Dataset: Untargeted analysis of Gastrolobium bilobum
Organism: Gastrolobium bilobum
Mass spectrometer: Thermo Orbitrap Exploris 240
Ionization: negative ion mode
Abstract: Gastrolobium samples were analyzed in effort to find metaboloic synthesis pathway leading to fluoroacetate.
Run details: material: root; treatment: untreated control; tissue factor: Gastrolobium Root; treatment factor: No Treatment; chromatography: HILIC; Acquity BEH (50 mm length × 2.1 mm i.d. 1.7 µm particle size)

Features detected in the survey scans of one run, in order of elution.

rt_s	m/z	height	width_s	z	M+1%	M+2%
39	194.924	4.4e4	9	-	-	-
39	294.062	1.2e5	4	-	-	-
39	263.052	5.6e4	5	-	-	-
39	281.063	1.5e5	5	-	-	-
39	159.030	7.2e4	3	-	-	-
39	339.838	7.1e4	14	-	-	-
39	118.924	4.5e4	22	-	-	-
40	227.056	6.3e4	1	-	-	-
40	163.897	5.4e4	5	-	-	-
40	234.034	4.7e4	6	-	-	-
40	250.072	1.2e5	4	-	-	-
40	255.927	5.2e4	5	-	-	-
40	229.035	5.7e4	2	-	-	-
40	229.072	5.4e4	2	-	-	-
40	509.113	4.7e4	3	-	-	-
41	68.996	1.2e5	19	-	-	-
41	341.030	5.1e4	4	-	-	-
41	526.120	2.7e5	4	-	-	-
41	133.992	9.0e4	4	-	-	-
41	463.125	4.5e5	3	1	24	-
41	169.834	1.5e5	18	-	-	-
41	491.120	1.3e5	3	-	-	-
41	192.929	9.9e4	27	-	-	-
41	508.110	1.7e5	3	-	-	-
41	527.124	8.1e4	3	-	-	-
41	254.044	4.4e4	5	-	-	-
42	291.033	2.0e5	5	-	-	-
42	206.067	7.1e4	2	-	-	-
42	296.100	5.5e4	2	-	-	-
42	214.109	5.1e4	5	-	-	-
42	223.057	5.3e4	2	-	-	-
42	168.989	8.9e4	28	-	-	-
42	240.036	3.1e5	5	-	-	-
42	182.897	5.5e4	13	-	-	-
43	102.957	5.0e4	8	-	-	-
43	336.859	5.5e4	9	-	-	-
43	82.972	4.6e4	8	-	-	-
43	215.014	4.6e4	1	-	-	-
43	223.046	5.1e4	5	-	-	-
43	448.182	1.7e5	3	1	23	-
43	213.017	9.4e4	5	-	-	-
44	93.008	4.2e5	4	-	-	-
44	175.061	3.5e5	13	-	-	-
44	189.932	8.9e4	20	-	-	-
44	102.949	8.7e4	16	-	-	-
44	165.023	8.8e4	23	-	-	-
44	462.089	8.3e4	5	1	28	-
44	297.153	8.3e4	18	-	-	-
44	172.868	5.2e4	13	-	-	-
44	431.192	7.0e4	3	-	-	-
44	187.061	2.7e5	2	1	12	-
44	136.863	6.9e4	25	-	-	-
44	349.867	6.0e4	12	-	-	-
44	180.900	1.4e5	19	-	-	-
44	181.072	6.9e4	2	-	-	-
45	129.976	1.3e5	20	-	-	-
45	355.103	4.9e4	4	-	-	-
45	223.909	4.8e4	8	-	-	-
45	194.906	1.3e5	20	-	-	-
45	418.099	7.3e4	3	-	-	-
45	177.903	6.4e4	14	-	-	-
45	161.082	1.1e5	4	-	-	-
46	253.068	5.9e4	5	-	-	-
46	258.916	1.7e5	24	-	-	-
46	162.839	3.3e5	22	-	-	-
46	167.837	1.3e5	18	-	-	-
46	173.046	4.4e4	3	-	-	-
46	197.963	2.8e5	18	-	-	-
46	170.871	7.1e4	15	-	-	-
46	215.056	5.0e4	3	-	-	-
47	191.932	5.6e4	2	-	-	-
47	131.035	1.6e5	2	-	-	-
47	386.841	6.6e4	14	-	-	-
47	164.836	1.4e5	22	-	-	-
47	299.919	1.2e5	26	-	-	-
47	375.091	4.6e4	4	-	-	-
47	128.960	1.8e5	22	-	-	-
47	146.923	4.5e4	2	-	-	-
48	342.877	5.8e4	12	-	-	-
48	101.941	5.0e4	5	-	-	-
48	215.877	5.0e4	3	-	-	-
48	335.891	6.1e4	18	-	-	-
48	227.058	6.1e4	2	-	-	-
48	248.960	4.7e4	10	-	-	-
48	229.072	4.5e4	5	-	-	-
48	326.903	7.1e4	15	-	-	-
48	160.842	3.3e5	22	-	-	-
48	79.018	4.8e4	5	-	-	-
48	325.862	4.7e4	4	-	-	-
49	144.943	4.4e4	13	-	-	-
49	180.973	5.4e4	16	-	-	-
49	325.051	6.3e4	3	-	-	-
49	264.934	4.4e4	5	-	-	-
49	191.035	5.0e4	3	-	-	-
49	134.865	1.3e5	10	-	-	-
49	451.067	4.8e4	2	-	-	-
50	351.076	1.3e5	4	1	29	-
50	283.046	9.1e4	4	-	-	-
50	333.083	4.1e5	4	1	17	-
50	401.070	1.9e5	4	-	-	-
50	323.054	1.9e5	4	-	-	-
51	229.937	3.0e5	25	-	-	-
51	102.949	8.7e4	14	-	-	-
51	221.903	4.4e4	14	-	-	-
51	248.040	2.4e5	7	1	10	-
52	197.043	2.7e5	7	-	-	-
52	134.047	2.1e5	7	-	-	-
52	222.077	9.1e4	26	-	-	-
52	274.890	4.9e4	3	-	-	-
52	147.066	5.0e4	2	-	-	-
52	362.875	4.7e4	7	-	-	-
52	298.037	8.2e4	4	-	-	-
52	377.182	5.1e4	5	-	-	-
53	399.093	1.1e5	5	-	-	-
53	233.937	1.1e5	24	-	-	-
53	230.960	7.1e4	2	-	-	-
53	225.066	4.8e4	9	-	-	-
53	185.947	4.5e4	9	-	-	-
53	131.035	2.5e5	3	-	-	-
53	308.039	1.4e5	8	-	-	-
53	274.018	1.1e5	3	-	-	-
53	203.937	4.5e4	4	-	-	-
53	157.014	4.9e5	3	1	7	-
53	288.966	8.3e4	2	-	-	-
53	227.059	6.1e4	1	-	-	-
53	257.028	6.4e4	3	-	-	-
53	249.942	5.6e4	18	-	-	-
54	68.996	1.2e5	8	-	-	-
54	381.068	9.0e4	2	-	-	-
54	305.984	6.4e4	7	-	-	-
54	79.018	5.0e4	6	-	-	-
54	91.000	3.3e5	2	-	-	-
54	322.986	9.9e4	7	-	-	-
54	88.004	6.0e4	2	-	-	-
54	276.975	4.4e4	6	-	-	-
54	233.930	1.8e5	25	-	-	-
54	149.046	8.1e4	2	-	-	-
54	324.013	5.4e4	5	-	-	-
54	157.051	1.5e5	4	-	-	-
54	228.055	1.0e5	3	-	-	-
54	267.953	4.7e4	1	-	-	-
55	227.057	7.0e4	1	-	-	-
55	185.022	7.3e4	3	-	-	-
55	526.120	8.6e4	4	-	-	-
55	226.978	6.2e4	5	-	-	-
55	223.908	4.7e4	4	-	-	-
55	462.089	7.2e4	4	-	-	-
55	195.051	5.9e4	3	-	-	-
56	263.039	5.2e4	3	-	-	-
56	291.049	9.5e4	11	-	-	-
56	273.891	5.9e4	20	-	-	-
56	491.120	4.7e4	4	-	-	-
56	390.870	7.0e4	14	-	-	-
56	93.008	4.1e5	11	-	-	-
56	146.035	5.1e4	8	-	-	-
57	469.091	5.3e4	4	-	-	-
57	508.110	7.0e4	3	-	-	-
57	496.110	3.5e5	4	-	-	-
57	349.078	7.1e4	2	-	-	-
57	120.032	1.9e5	5	-	-	-
57	121.039	5.5e4	2	-	-	-
57	497.113	8.8e4	3	-	-	-
57	316.739	8.1e4	1	-	-	-
57	501.101	7.4e4	4	-	-	-
57	191.932	6.2e4	2	-	-	-
58	332.096	1.2e5	2	-	-	-
58	435.120	5.9e4	4	-	-	-
58	57.976	5.8e4	15	-	-	-
58	282.102	4.7e4	2	-	-	-
58	254.080	5.8e4	3	-	-	-
58	281.099	4.0e5	2	-	-	-
58	237.033	4.4e4	1	-	-	-
58	219.107	1.4e5	3	-	-	-
58	273.942	5.7e4	2	-	-	-
58	371.005	5.2e4	1	-	-	-
59	303.081	7.0e4	3	-	-	-
59	318.029	8.5e4	3	-	-	-
59	87.009	6.1e4	15	-	-	-
59	253.031	1.1e5	8	-	-	-
59	102.020	6.4e4	2	-	-	-
59	93.008	4.5e5	9	-	-	-
59	337.078	9.1e4	5	-	-	-
59	286.091	8.5e4	3	-	-	-
59	226.012	7.3e4	4	-	-	-
59	293.176	4.5e4	1	-	-	-
60	227.011	1.2e5	2	-	-	-
60	144.992	4.4e4	1	-	-	-
60	392.120	2.9e5	3	-	-	-
60	129.016	6.0e4	1	-	-	-
60	345.963	5.5e4	2	-	-	-
60	411.134	1.1e5	3	-	-	-
60	115.921	4.5e4	2	-	-	-
60	262.905	4.4e4	1	-	-	-
61	318.932	9.2e4	5	-	-	-
61	126.905	8.2e4	6	-	-	-
61	302.065	5.6e4	3	-	-	-
61	227.054	1.0e5	0	-	-	-
61	253.993	8.6e4	1	-	-	-
61	149.046	8.2e4	4	-	-	-
61	292.031	4.7e4	4	-	-	-
61	309.046	2.6e5	5	-	-	-
61	274.981	6.4e4	2	-	-	-
61	63.504	6.1e4	4	-	-	-
61	463.125	1.5e5	4	-	-	-
61	308.956	9.4e4	3	-	-	-
61	80.917	6.5e4	3	-	-	-
61	230.968	5.8e4	2	-	-	-
61	142.929	5.3e4	1	-	-	-
61	436.876	4.6e4	1	-	-	-
61	221.019	4.9e4	2	-	-	-
61	295.031	4.4e4	2	-	-	-
61	307.935	1.3e5	5	-	-	-
61	340.921	1.3e5	6	-	-	-
61	337.019	1.2e5	5	-	-	-
61	163.986	6.2e4	4	-	-	-
61	189.932	5.8e4	2	-	-	-
61	224.065	4.4e5	14	-	-	-
61	57.976	7.1e4	1	-	-	-
61	113.991	5.4e4	1	-	-	-
62	405.006	1.5e5	7	-	-	-
62	308.984	1.5e5	5	-	-	-
62	447.959	1.2e5	4	-	-	-
62	410.021	6.8e4	2	-	-	-
62	129.022	5.2e4	2	-	-	-
62	256.971	2.5e5	4	-	-	-
62	554.996	2.1e5	6	-	-	-
62	291.947	9.1e4	5	-	-	-
62	195.051	7.9e4	1	-	-	-
62	56.749	6.1e4	5	-	-	-
62	156.976	6.0e4	3	-	-	-
62	414.103	4.9e4	1	-	-	-
62	257.987	1.4e5	4	-	-	-
62	197.007	9.4e4	5	-	-	-
62	183.987	6.8e4	6	-	-	-
62	445.114	1.1e5	4	-	-	-
62	415.088	4.2e5	6	1	26	-
62	401.948	8.1e4	1	-	-	-
62	369.008	5.3e4	2	-	-	-
62	182.970	1.8e5	4	-	-	-
62	230.998	1.6e5	5	-	-	-
62	435.958	1.1e5	2	-	-	-
62	367.088	8.0e4	4	-	-	-
62	219.008	7.4e4	5	-	-	-
62	82.972	5.1e4	1	-	-	-
62	240.997	5.6e5	6	-	-	-
62	280.916	1.2e5	5	-	-	-
62	78.919	6.7e4	1	-	-	-
63	400.945	3.4e5	4	-	-	-
63	120.031	1.8e5	2	-	-	-
63	259.007	1.7e5	5	-	-	-
63	274.948	6.0e4	3	-	-	-
63	166.996	2.8e5	6	-	-	-
63	180.813	1.4e5	4	-	-	-
63	222.765	1.1e5	2	-	-	-
63	224.763	9.5e4	2	-	-	-
63	517.211	7.1e4	1	-	-	-
63	168.989	6.1e4	1	-	-	-
63	375.016	4.8e4	1	-	-	-
63	331.948	2.9e5	5	-	-	-
63	176.817	2.3e5	3	-	-	-
63	117.019	1.6e5	3	-	-	-
63	324.958	1.1e5	5	-	-	-
63	371.004	8.8e4	4	-	-	-
63	223.068	8.3e4	4	-	-	-
63	430.987	7.8e4	4	-	-	-
63	292.031	7.4e4	1	-	-	-
63	230.968	5.8e4	1	-	-	-
63	57.035	4.2e5	5	-	-	-
63	178.815	3.2e5	3	-	-	-
63	325.184	1.1e5	3	-	-	-
63	415.013	1.0e5	3	-	-	-
63	242.000	8.4e4	3	-	-	-
63	280.031	1.3e5	6	-	-	-
63	503.196	8.6e4	3	-	-	-
63	302.066	8.0e4	3	-	-	-
63	273.961	7.8e4	4	-	-	-
63	289.924	7.6e4	3	-	-	-
63	418.955	7.5e4	3	-	-	-
63	311.169	1.5e5	2	-	-	-
63	329.085	2.4e5	3	-	-	-
63	250.003	2.3e5	6	-	-	-
63	93.021	1.8e5	1	-	-	-
63	68.002	1.5e5	2	-	-	-
63	238.009	7.4e4	5	-	-	-
63	262.905	7.1e4	3	-	-	-
63	297.153	6.9e4	5	-	-	-
64	307.017	2.6e5	6	-	-	-
64	272.934	3.0e5	7	-	-	-
64	356.013	2.7e5	7	-	-	-
64	192.023	1.3e5	6	-	-	-
64	68.014	6.0e4	3	-	-	-
64	252.935	1.5e5	4	-	-	-
64	175.025	5.2e5	2	-	-	-
64	337.078	1.1e5	2	-	-	-
64	115.004	1.0e5	3	-	-	-
64	161.046	4.6e4	3	-	-	-
64	336.999	4.2e5	1	-	-	-
64	364.052	2.7e5	1	-	-	-
64	357.005	1.5e5	3	-	-	-
64	304.029	1.1e5	2	-	-	-
64	375.016	7.7e4	2	-	-	-
64	71.014	3.0e5	6	-	-	-
64	382.063	1.7e5	1	-	-	-
65	296.981	2.3e5	7	-	-	-
65	83.014	1.7e5	6	-	-	-
65	73.030	1.2e5	7	-	-	-
65	319.067	6.9e4	2	-	-	-
65	275.041	5.8e4	1	-	-	-
65	249.025	5.6e4	3	-	-	-
65	263.041	3.0e5	3	-	-	-
65	101.024	1.4e5	6	-	-	-
65	147.030	1.1e5	5	-	-	-
65	267.036	7.5e4	2	-	-	-
65	335.942	4.5e4	1	-	-	-
65	380.082	1.2e5	1	-	-	-
65	322.114	1.2e5	2	-	-	-
65	68.996	1.0e5	1	-	-	-
65	339.105	9.6e4	4	-	-	-
65	127.004	4.5e4	2	-	-	-
65	145.014	3.5e5	3	-	-	-
65	190.036	3.5e5	3	-	-	-
65	174.017	1.5e5	3	-	-	-
65	177.040	8.7e4	3	-	-	-
65	134.048	6.5e4	1	-	-	-
65	266.090	1.2e5	4	-	-	-
66	102.020	8.6e4	4	-	-	-
66	163.025	4.4e4	5	-	-	-
66	492.314	1.1e5	2	-	-	-
66	68.996	8.1e4	1	-	-	-
66	147.019	4.6e4	1	-	-	-
66	262.091	7.1e4	3	-	-	-
66	211.094	2.4e5	3	-	-	-
66	184.075	1.1e5	3	-	-	-
66	223.046	6.6e4	3	-	-	-
66	195.051	2.4e5	2	-	-	-
66	294.028	1.7e5	3	-	-	-
66	209.067	8.2e4	2	-	-	-
66	91.010	7.9e4	1	-	-	-
66	213.015	4.9e4	3	-	-	-
67	149.046	1.4e5	3	-	-	-
67	195.101	4.4e4	2	-	-	-
67	89.024	3.6e5	23	-	-	-
67	182.978	4.6e4	2	-	-	-
67	362.016	4.5e4	3	-	-	-
67	304.029	1.1e5	2	-	-	-
67	279.081	7.2e4	1	-	-	-
67	346.979	6.8e4	4	-	-	-
67	145.051	5.0e4	1	-	-	-
67	311.018	9.4e4	2	-	-	-
67	163.986	6.7e4	4	-	-	-
67	226.012	6.1e4	3	-	-	-
67	228.084	2.3e5	2	-	-	-
67	175.061	1.3e5	3	-	-	-
67	333.094	1.3e5	4	-	-	-
67	356.013	9.7e4	3	-	-	-
67	68.996	7.7e4	1	-	-	-
67	309.046	5.6e4	3	-	-	-
67	293.052	5.2e4	1	-	-	-
67	253.031	1.5e5	2	-	-	-
67	222.077	7.6e4	3	-	-	-
67	80.002	6.2e4	2	-	-	-
67	181.014	6.1e4	2	-	-	-
68	291.035	4.7e4	1	-	-	-
68	188.942	4.7e4	2	-	-	-
68	280.916	4.6e4	2	-	-	-
68	88.004	7.4e4	14	-	-	-
68	129.976	1.1e5	2	-	-	-
68	280.032	8.2e4	4	-	-	-
68	405.006	6.6e4	2	-	-	-
68	554.997	5.6e4	4	-	-	-
68	79.018	4.8e4	4	-	-	-
68	307.017	1.1e5	3	-	-	-
68	191.932	7.0e4	1	-	-	-
68	170.871	4.7e4	1	-	-	-
68	337.019	4.7e4	2	-	-	-
68	96.020	4.6e4	3	-	-	-
68	160.038	4.4e4	2	-	-	-
68	228.000	2.6e5	3	-	-	-
68	68.996	9.2e4	3	-	-	-
68	182.897	5.0e4	2	-	-	-
68	230.998	7.1e4	2	-	-	-
69	250.003	5.2e4	2	-	-	-
69	291.072	1.6e5	3	-	-	-
69	417.079	1.5e5	3	-	-	-
69	68.014	4.6e4	3	-	-	-
69	99.009	5.6e5	3	-	-	-
69	272.026	9.0e4	5	-	-	-
69	467.131	5.0e4	1	-	-	-
69	200.056	4.6e4	1	-	-	-
69	383.990	8.3e4	3	-	-	-
69	327.024	8.9e4	3	-	-	-
69	245.067	7.8e4	2	-	-	-
69	302.045	1.2e5	4	-	-	-
69	282.039	9.8e4	4	-	-	-
69	311.050	1.5e5	3	-	-	-
69	379.037	5.0e4	2	-	-	-
69	244.059	4.9e4	1	-	-	-
70	332.074	9.3e4	4	-	-	-
70	410.975	6.5e4	3	-	-	-
70	426.948	5.0e4	1	-	-	-
